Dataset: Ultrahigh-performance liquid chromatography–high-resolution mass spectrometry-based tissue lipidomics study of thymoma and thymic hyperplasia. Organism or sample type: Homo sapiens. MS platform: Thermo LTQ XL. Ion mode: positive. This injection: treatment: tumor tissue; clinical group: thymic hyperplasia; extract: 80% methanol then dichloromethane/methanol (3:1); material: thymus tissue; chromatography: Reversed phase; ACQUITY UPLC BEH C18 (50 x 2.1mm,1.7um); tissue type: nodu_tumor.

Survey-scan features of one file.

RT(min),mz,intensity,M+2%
5.35,102.127,5.2e5,-
5.41,902.576,5.4e5,11
5.42,782.538,2.1e5,15
5.45,782.572,3.9e7,13
5.45,804.552,7.8e5,-
5.48,782.603,2.4e5,-
5.56,768.556,9.1e5,6
5.56,834.592,7.5e5,-
5.59,764.525,7.1e5,6
5.60,102.127,6.7e5,-
5.62,184.073,2.0e5,-
5.63,689.560,5.7e5,-
5.63,536.165,3.2e5,13
5.66,794.569,4.0e5,8
5.71,429.405,7.4e5,-
5.72,540.535,8.2e5,3
5.75,756.557,9.9e6,10
5.77,445.368,9.1e5,2
5.77,429.373,3.9e5,7
5.77,760.513,1.6e5,11
5.78,790.574,1.9e5,8
5.78,772.529,1.8e5,9
5.80,744.556,2.0e6,5
5.83,808.584,1.6e7,10
5.83,740.525,9.2e5,6
5.89,806.573,3.0e7,-
5.89,764.560,5.7e5,6
5.89,1194.819,3.8e5,27
5.90,876.559,2.1e5,-
5.95,770.571,6.1e5,-
5.96,832.587,9.4e6,14
5.96,858.603,4.1e6,10
5.99,878.575,1.8e5,19
6.00,792.593,2.8e6,7
6.00,902.575,3.5e5,18
6.02,510.488,9.3e5,3
6.02,102.127,4.9e5,-
6.08,725.555,1.9e5,8
6.15,703.578,5.5e7,11
6.17,706.540,6.5e6,4
6.17,766.575,5.2e5,-
6.21,703.549,2.5e5,-
6.23,834.602,1.6e6,7
6.23,536.504,1.2e6,4
6.24,748.529,3.4e5,-
6.26,764.526,1.5e6,4
6.30,729.592,4.4e5,7
6.30,782.622,2.8e5,-
6.33,782.573,1.1e8,-
6.33,785.579,1.9e6,-
6.33,783.596,4.8e5,22
6.33,173.796,2.8e5,-
6.33,173.907,2.6e5,-
6.36,782.645,2.5e5,16
6.36,782.497,2.0e5,18
6.40,808.610,3.4e5,-
6.40,722.512,1.8e5,-
6.42,790.538,5.1e5,10
6.42,808.548,2.8e5,-
6.42,783.617,2.0e5,-
6.46,808.587,4.8e7,14
6.49,732.556,9.0e6,8
6.50,808.625,3.1e5,12
6.52,790.574,6.7e5,8
6.52,808.552,2.3e5,15
6.61,758.607,5.8e5,14
6.61,758.546,5.1e5,14
6.61,758.508,2.5e5,13
6.61,758.626,2.0e5,33
6.62,834.603,6.1e6,8
6.63,758.573,9.4e7,12
6.63,168.462,2.0e5,-
6.63,168.574,1.9e5,-
6.68,836.543,7.1e5,11
6.68,758.641,2.3e5,11
6.72,700.573,7.4e5,7
6.78,784.554,2.6e5,12
6.79,787.593,5.6e5,-
6.81,784.547,1.6e5,19
6.85,705.592,4.7e6,6
6.85,740.525,3.6e6,6
6.85,784.618,2.3e5,-
6.91,904.594,7.2e6,11
6.91,818.606,9.0e5,10
6.91,100.512,4.1e5,-
6.92,100.623,2.0e5,-
6.97,766.541,3.4e6,6
7.04,860.616,3.4e5,15
7.09,720.555,1.7e6,5
7.10,766.576,9.4e6,9
7.11,748.531,6.5e6,8
7.11,717.591,4.0e5,-
7.14,784.556,2.3e5,12
7.16,762.528,1.8e5,-
7.17,784.587,4.2e7,13
7.19,792.590,1.6e6,7
7.19,792.553,2.6e5,-
7.20,784.620,2.7e5,13
7.22,758.546,1.8e5,14
7.23,716.524,2.2e6,5
7.23,784.550,2.2e5,-
7.25,838.560,1.3e6,-
7.25,774.545,8.7e5,7
7.26,812.544,1.6e6,7
7.27,810.602,1.5e7,11
7.27,746.572,1.7e6,5
7.29,610.184,5.8e5,18
7.29,839.562,4.8e5,-
7.29,880.590,3.3e5,-
7.30,796.587,4.1e6,8
7.30,742.541,2.6e6,5
7.35,822.599,2.9e5,10
7.45,768.593,1.7e7,11
7.45,886.632,6.1e5,10
7.48,837.620,1.2e6,3
7.49,794.608,2.0e7,13
7.49,742.577,3.9e6,6
7.57,820.622,9.2e5,9
7.60,788.546,1.6e6,6
7.60,102.127,2.0e5,-
7.61,718.576,4.2e5,6
7.66,772.588,4.0e6,7
7.69,798.601,2.5e5,13
7.71,834.603,9.3e6,-
7.76,724.530,1.8e7,11
7.79,680.482,6.6e6,9
7.79,663.455,8.4e5,-
7.80,708.513,2.7e5,9
7.86,750.546,8.8e6,10
7.86,836.615,3.0e6,6
7.88,744.593,4.2e6,6
7.88,768.558,5.5e5,8
7.91,754.539,3.0e5,-
7.92,906.607,8.2e5,9
7.93,770.606,3.5e6,5
7.93,384.348,1.2e6,1
7.93,776.559,5.7e5,9
7.96,102.127,2.3e5,-
8.01,538.520,7.5e6,5
8.01,520.509,4.5e5,4
8.01,862.632,2.3e5,-
8.01,1076.031,1.8e5,23
8.08,838.558,1.8e5,13
8.14,734.573,7.0e7,11
8.14,814.560,1.5e6,7
8.15,735.549,2.7e5,-
8.17,752.560,2.9e5,11
8.17,734.597,2.6e5,28
8.18,731.610,1.8e6,-
8.20,734.542,2.0e5,-
8.23,700.529,5.1e5,7
8.23,760.513,1.6e5,24
8.26,734.548,2.0e5,-
8.27,760.588,7.1e7,12
8.29,761.614,1.9e5,-
8.30,760.626,3.7e5,23
8.34,760.535,1.6e5,-
8.34,810.665,1.6e5,-
8.36,792.555,1.2e6,-
8.37,810.578,3.9e5,-
8.37,811.630,2.2e5,-
8.39,838.622,3.6e5,-
8.39,810.637,3.2e5,16
8.39,810.564,2.5e5,-
8.43,810.603,6.4e7,-
8.43,770.606,2.6e5,-
8.45,836.618,4.8e6,-
8.46,783.638,1.9e5,9
8.52,810.637,2.6e5,-
8.53,538.519,6.3e5,4
8.56,758.572,7.9e5,-
8.56,809.654,1.7e5,-
8.58,750.545,1.1e6,-
8.59,862.631,1.9e5,15
8.62,760.565,2.0e5,-
8.62,734.600,1.6e5,-
8.63,794.606,5.3e5,6
8.66,813.619,2.7e6,-
8.66,760.618,2.4e5,-
8.66,760.554,2.4e5,12
8.68,726.545,2.7e5,-
8.74,786.675,1.9e5,-
8.74,786.654,1.9e5,-
8.75,786.564,2.7e5,-
8.78,786.604,7.7e7,13
8.78,787.584,4.4e5,-
8.78,810.578,2.0e5,-
8.78,787.646,1.9e5,-
8.79,840.574,3.4e5,15
8.79,808.583,1.6e5,-
8.82,786.538,1.9e5,-
8.84,786.548,2.1e5,29
8.84,786.665,1.8e5,19
8.84,786.529,1.6e5,-
8.85,786.640,4.2e5,14
8.85,786.578,3.8e5,-
8.90,748.587,6.1e5,-
8.91,738.545,4.2e5,7
8.97,718.540,1.3e6,5
9.06,768.557,2.2e7,12
9.07,794.570,1.8e6,7
9.10,796.621,7.5e5,-
9.14,745.559,7.3e5,-
9.14,797.624,2.8e5,7
9.16,733.623,3.1e5,8
9.17,822.636,1.8e5,15
9.20,102.127,1.9e5,-
9.26,718.577,4.0e6,7
9.26,684.204,7.2e5,23
9.26,786.560,1.9e5,14
9.28,786.640,2.6e5,-
9.36,776.562,2.3e6,6
9.36,744.591,1.6e6,5
9.36,794.607,1.1e6,5
9.38,748.587,1.3e6,6
9.39,790.562,5.7e6,7
9.41,812.618,2.8e7,13
9.45,752.562,2.4e6,7
9.45,812.649,1.9e5,13
9.50,812.586,1.6e5,14
9.51,744.558,6.6e6,7
9.55,774.603,1.9e6,7
9.58,824.615,2.2e5,-
9.64,720.593,7.7e6,9
9.70,746.609,1.6e7,12
9.72,634.541,1.9e5,-
9.79,823.639,1.9e5,-
9.85,796.624,4.5e6,9
9.85,822.637,5.3e5,-
9.87,660.557,1.8e5,10
9.88,754.576,2.2e5,11
9.91,770.607,6.3e5,3
9.92,102.127,3.1e5,-
9.94,772.623,1.1e6,7
10.10,800.617,3.9e5,-
10.10,121.122,2.4e5,-
10.10,848.652,1.8e5,15
10.13,770.572,3.4e6,7
10.19,838.635,4.2e6,9
10.21,752.562,1.3e7,12
10.21,702.546,2.8e6,6
10.22,778.577,2.4e6,7
10.31,102.127,3.3e5,-
10.33,611.545,6.3e5,-
10.37,610.542,1.7e6,-
10.37,631.470,1.6e5,6
10.46,636.558,1.7e6,5
10.52,429.405,3.7e5,-
10.57,102.127,3.7e5,-
10.60,785.655,5.6e5,6
10.65,566.551,4.9e5,4
10.68,780.591,1.8e5,-
10.74,762.604,1.4e7,11
10.74,728.561,1.0e6,5
10.81,759.641,1.6e6,6
10.87,864.647,2.5e5,13
10.89,796.586,1.0e6,-
10.93,788.619,3.1e7,13
10.93,797.588,4.2e5,-
10.95,811.670,6.7e6,11
10.99,102.127,3.1e5,-
11.10,785.657,7.6e5,6
11.20,644.598,2.9e5,8
11.23,814.634,4.4e6,11
11.26,102.127,3.9e5,-
11.35,102.127,4.1e5,-
11.38,840.647,2.2e5,-
11.41,754.576,2.5e5,6
11.46,121.122,2.5e5,-
11.51,102.127,4.4e5,-
11.63,102.127,4.2e5,-
11.65,121.122,2.3e5,-
11.66,102.127,3.9e5,-
11.71,746.573,4.0e6,9
11.88,102.127,4.4e5,-
12.01,121.122,2.3e5,-
12.04,102.127,5.0e5,-
12.13,799.670,1.9e5,-
12.15,102.127,4.9e5,-
12.17,102.127,5.1e5,-
12.20,813.684,1.5e5,-
12.25,758.224,7.0e5,41
12.25,121.122,2.3e5,-
12.26,780.593,8.2e5,6
12.26,102.127,5.1e5,-
12.31,102.127,4.9e5,-
12.31,121.122,2.3e5,-
12.49,102.127,5.0e5,-
12.52,102.127,5.3e5,-
12.55,121.122,2.3e5,-
12.57,102.127,5.5e5,-
12.63,121.122,2.2e5,-
12.67,749.626,2.5e5,-
12.70,102.127,5.3e5,-
12.71,748.624,6.0e5,-
12.71,121.122,2.3e5,-
12.73,102.127,5.4e5,-
12.83,662.574,1.6e6,7
12.84,690.604,2.1e5,6
12.89,121.122,2.3e5,-
12.92,612.557,5.6e5,4
12.94,102.127,5.1e5,-
13.02,121.122,2.4e5,-
13.05,102.127,5.1e5,-
13.09,102.127,5.6e5,-
13.09,638.573,4.2e5,3
13.12,876.685,2.0e5,9
13.20,102.127,5.7e5,-
13.20,780.592,2.6e5,-
13.27,730.577,6.9e5,5
13.35,578.587,2.5e5,4
13.37,102.127,5.9e5,-
13.37,121.122,2.2e5,-
13.47,102.127,5.6e5,-
13.55,430.409,3.1e5,-
13.58,102.127,5.6e5,-
13.62,102.127,5.8e5,-
13.62,638.573,4.4e5,4
13.75,102.127,4.7e5,-
13.78,102.127,4.7e5,-
13.81,813.688,1.2e7,15
13.82,121.122,2.6e5,-
13.92,594.582,2.8e5,4
13.92,790.633,1.7e5,9
13.93,647.460,1.2e6,5
13.95,787.672,3.3e6,10
13.95,816.649,4.8e5,7
14.00,646.615,3.3e6,8
14.00,691.672,1.8e5,7
14.07,620.599,7.5e5,5
14.09,102.127,5.2e5,-
14.09,664.588,3.3e5,5
14.24,810.685,5.1e5,6
14.26,680.584,7.7e5,5
14.28,121.122,4.4e5,-
14.32,102.127,5.6e5,-
14.35,816.704,2.7e5,3
14.42,121.122,5.0e5,-
14.43,832.243,7.1e5,50
14.43,102.127,6.1e5,-
14.51,801.687,7.6e5,5
14.54,878.703,6.8e5,8
14.56,634.614,2.0e5,5
14.57,406.330,3.6e5,-
14.59,102.127,5.8e5,-
14.59,121.122,5.8e5,-
14.62,102.127,6.3e5,-
14.62,640.589,3.6e5,3
14.62,852.685,2.1e5,7
14.65,102.127,6.2e5,-
14.67,632.636,9.3e5,5
14.72,606.620,9.5e5,5
14.73,102.127,6.3e5,-
14.73,132.102,1.8e5,-
14.78,693.688,3.7e5,6
14.79,648.631,5.4e6,10
14.79,670.612,2.8e5,6
14.79,630.619,1.7e5,4
14.82,102.127,6.3e5,-
14.84,815.703,3.7e6,10
14.84,622.615,7.4e5,5
14.84,121.122,6.2e5,-
14.87,682.600,9.3e5,4
14.87,708.615,5.4e5,23
14.95,102.127,7.2e5,-
15.04,121.122,7.0e5,-
15.07,102.127,7.3e5,-
15.17,102.127,7.5e5,-
15.28,634.651,4.8e5,5
15.33,710.631,5.1e5,4
15.33,736.647,4.4e5,27
15.38,121.122,6.8e5,-
15.38,650.646,5.2e5,5
15.43,102.127,7.9e5,-
15.46,121.122,7.0e5,-
15.49,814.693,2.1e5,-
15.51,102.127,7.3e5,-
15.51,762.662,2.7e5,4
15.52,890.782,2.0e5,-
15.54,121.122,6.9e5,-
15.55,102.127,7.8e5,-
15.55,118.086,1.6e5,-
15.60,102.127,8.0e5,-
15.65,121.122,7.7e5,-
15.65,892.742,5.1e5,10
15.67,132.102,1.7e5,-
15.71,102.127,8.0e5,-
15.71,738.662,4.0e5,5
15.76,764.679,8.1e5,4
15.76,118.086,1.5e5,-
15.78,121.122,7.2e5,-
15.81,102.127,8.4e5,-
15.81,790.694,7.1e5,-
15.81,844.738,1.9e5,12
15.83,816.711,1.2e6,12
15.89,842.726,1.1e6,-
15.95,894.758,2.8e6,26
15.95,121.122,8.0e5,-
15.95,922.787,4.0e5,13
15.95,880.720,3.5e5,13
